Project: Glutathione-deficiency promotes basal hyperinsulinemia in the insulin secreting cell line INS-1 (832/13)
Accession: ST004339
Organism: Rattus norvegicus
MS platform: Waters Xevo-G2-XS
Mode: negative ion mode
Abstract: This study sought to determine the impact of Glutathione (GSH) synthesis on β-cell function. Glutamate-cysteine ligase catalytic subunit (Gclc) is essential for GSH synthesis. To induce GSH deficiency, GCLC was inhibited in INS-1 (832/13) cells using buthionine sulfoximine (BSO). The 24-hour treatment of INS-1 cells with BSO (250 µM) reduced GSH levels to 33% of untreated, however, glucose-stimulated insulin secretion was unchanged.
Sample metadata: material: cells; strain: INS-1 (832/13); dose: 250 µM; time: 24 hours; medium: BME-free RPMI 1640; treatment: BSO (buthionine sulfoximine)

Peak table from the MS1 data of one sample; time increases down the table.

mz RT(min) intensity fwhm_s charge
326.041 4.29 7.8e4 5 1
841.849 4.29 9.1e3 4 -
925.809 4.29 7.7e3 5 -
605.956 4.29 4.2e4 5 1
939.828 4.29 1.2e4 4 -
953.841 4.29 1.2e4 4 1
591.941 4.29 1.2e4 6 -
689.920 4.29 1.2e4 5 -
757.886 4.29 9.9e3 5 1
495.962 4.29 6.0e3 7 -
691.917 4.29 5.7e3 6 -
619.972 4.30 6.6e4 5 1
703.937 4.30 3.6e4 4 1
855.864 4.30 8.7e3 5 1
1037.805 4.30 7.8e3 4 -
1051.820 4.30 7.5e3 4 1
237.056 4.30 6.4e3 4 -
787.898 4.30 6.1e3 5 -
801.917 4.30 1.4e4 3 1
132.945 4.30 5.6e3 11 -
756.759 4.31 1.1e4 8 -
658.780 4.31 7.6e3 8 -
840.721 4.31 6.6e3 8 -
758.755 4.31 5.9e3 8 -
842.720 4.31 5.4e3 6 -
854.736 4.31 1.8e4 7 -
801.911 4.31 1.6e4 5 -
856.734 4.32 1.2e4 7 -
817.927 4.32 1.0e4 5 1
899.891 4.32 7.6e3 5 1
858.732 4.32 5.9e3 7 -
574.816 4.32 5.6e3 8 -
717.950 4.32 5.3e4 5 1
672.796 4.32 2.2e4 7 1
815.929 4.32 2.0e4 5 -
952.716 4.32 1.4e4 7 1
128.958 4.32 1.2e4 8 -
913.907 4.32 8.6e3 5 -
915.906 4.32 6.2e3 5 -
1052.692 4.33 7.9e3 6 -
434.947 4.33 6.6e3 8 -
310.897 4.33 5.8e3 6 -
326.911 4.33 1.5e4 6 -
328.900 4.33 1.5e4 7 -
226.936 4.33 1.1e4 7 -
408.874 4.33 5.9e3 6 -
690.808 4.33 5.3e3 7 -
786.787 4.34 2.9e4 6 -
770.773 4.34 2.8e4 7 1
872.747 4.34 9.5e3 6 -
624.830 4.34 6.6e3 6 -
868.752 4.34 5.2e4 6 1
686.812 4.34 4.4e4 6 1
588.834 4.34 1.4e4 7 -
883.770 4.34 1.3e4 5 -
336.970 4.34 8.2e3 5 -
590.837 4.34 8.0e3 7 -
788.787 4.34 7.5e3 6 -
428.874 4.34 6.2e3 6 -
804.772 4.34 5.7e3 6 -
976.781 4.34 5.6e3 6 -
966.730 4.35 4.0e4 6 1
1050.694 4.35 8.8e3 6 -
702.808 4.35 7.5e3 6 -
980.747 4.35 6.4e4 5 1
1078.725 4.35 3.9e4 4 1
1014.743 4.35 1.0e4 4 1
970.726 4.35 1.0e4 6 1
451.413 4.35 9.6e3 2 -
918.761 4.35 9.5e3 4 -
820.786 4.35 8.4e3 5 -
1068.704 4.35 7.5e3 5 -
330.897 4.35 7.4e3 8 -
651.873 4.35 7.2e3 3 1
1148.673 4.35 6.9e3 6 1
800.787 4.35 5.9e3 5 -
633.117 4.35 5.8e3 2 -
940.810 4.36 8.2e4 3 1
324.914 4.36 7.7e4 6 1
618.845 4.36 6.6e4 5 1
353.288 4.36 6.5e4 4 1
422.888 4.36 6.4e4 5 1
926.794 4.36 5.8e4 3 1
650.874 4.36 5.4e4 3 1
157.217 4.36 5.0e4 4 -
454.919 4.36 4.5e4 4 1
716.822 4.36 4.4e4 4 1
1038.789 4.36 4.3e4 3 1
647.135 4.36 3.9e4 3 -
451.308 4.36 3.8e4 3 -
520.866 4.36 3.8e4 5 1
1024.773 4.36 3.7e4 3 1
748.850 4.36 3.5e4 3 1
549.137 4.36 3.4e4 3 -
814.802 4.36 3.0e4 4 1
552.896 4.36 2.9e4 4 1
356.942 4.36 2.9e4 4 1
59.014 4.36 2.7e4 5 -
846.829 4.36 2.6e4 3 1
1064.710 4.36 2.4e4 5 1
